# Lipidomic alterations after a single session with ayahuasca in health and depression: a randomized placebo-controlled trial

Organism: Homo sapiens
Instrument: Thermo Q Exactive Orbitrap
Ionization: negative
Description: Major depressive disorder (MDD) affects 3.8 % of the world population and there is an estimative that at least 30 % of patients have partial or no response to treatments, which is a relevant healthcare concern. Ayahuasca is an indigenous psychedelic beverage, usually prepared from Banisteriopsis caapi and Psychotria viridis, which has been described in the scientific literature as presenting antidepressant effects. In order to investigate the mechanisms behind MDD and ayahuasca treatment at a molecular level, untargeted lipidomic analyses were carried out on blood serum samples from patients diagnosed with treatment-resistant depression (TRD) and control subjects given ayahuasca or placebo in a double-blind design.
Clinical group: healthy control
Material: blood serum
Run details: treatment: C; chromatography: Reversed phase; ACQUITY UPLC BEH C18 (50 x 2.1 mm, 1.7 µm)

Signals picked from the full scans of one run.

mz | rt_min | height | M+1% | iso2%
227.0925 | 6.20 | 6.3e4 | - | -
490.8732 | 6.22 | 9.3e4 | - | -
345.1556 | 6.22 | 8.1e4 | - | -
352.9486 | 6.22 | 7.6e4 | - | -
591.2797 | 6.22 | 7.5e4 | - | -
517.0035 | 6.22 | 6.8e4 | - | -
469.3112 | 6.22 | 6.3e4 | - | -
213.0153 | 6.22 | 6.0e4 | - | -
113.0609 | 6.24 | 8.3e4 | - | -
255.1238 | 6.24 | 8.0e4 | - | -
283.1916 | 6.24 | 7.3e4 | - | -
461.2397 | 6.24 | 7.0e4 | - | -
245.1032 | 6.25 | 6.8e4 | - | -
184.0980 | 6.25 | 6.1e4 | - | -
234.9758 | 6.26 | 9.9e4 | - | -
225.1495 | 6.26 | 7.9e4 | - | -
327.2539 | 6.27 | 6.9e4 | - | -
142.9097 | 6.27 | 6.5e4 | - | -
290.9058 | 6.27 | 6.3e4 | - | -
242.1762 | 6.28 | 2.3e5 | - | -
229.1079 | 6.28 | 9.3e4 | - | -
522.2388 | 6.28 | 7.7e4 | - | -
286.9507 | 6.28 | 7.6e4 | - | -
512.8387 | 6.28 | 6.5e4 | - | -
494.8285 | 6.28 | 6.0e4 | - | -
194.9281 | 6.30 | 1.0e5 | - | -
301.1655 | 6.30 | 7.4e4 | - | -
413.2205 | 6.30 | 6.4e4 | - | -
479.3229 | 6.30 | 6.2e4 | - | -
147.0133 | 6.30 | 6.1e4 | - | -
169.1233 | 6.30 | 6.0e4 | - | -
141.0263 | 6.30 | 6.0e4 | - | -
219.9992 | 6.31 | 1.0e5 | - | -
407.2652 | 6.31 | 9.4e4 | - | -
117.0558 | 6.31 | 8.4e4 | - | -
183.0331 | 6.31 | 6.2e4 | - | -
255.9607 | 6.32 | 9.6e4 | - | -
428.9151 | 6.32 | 7.9e4 | - | -
315.1811 | 6.32 | 7.8e4 | - | -
222.9765 | 6.33 | 6.5e4 | - | -
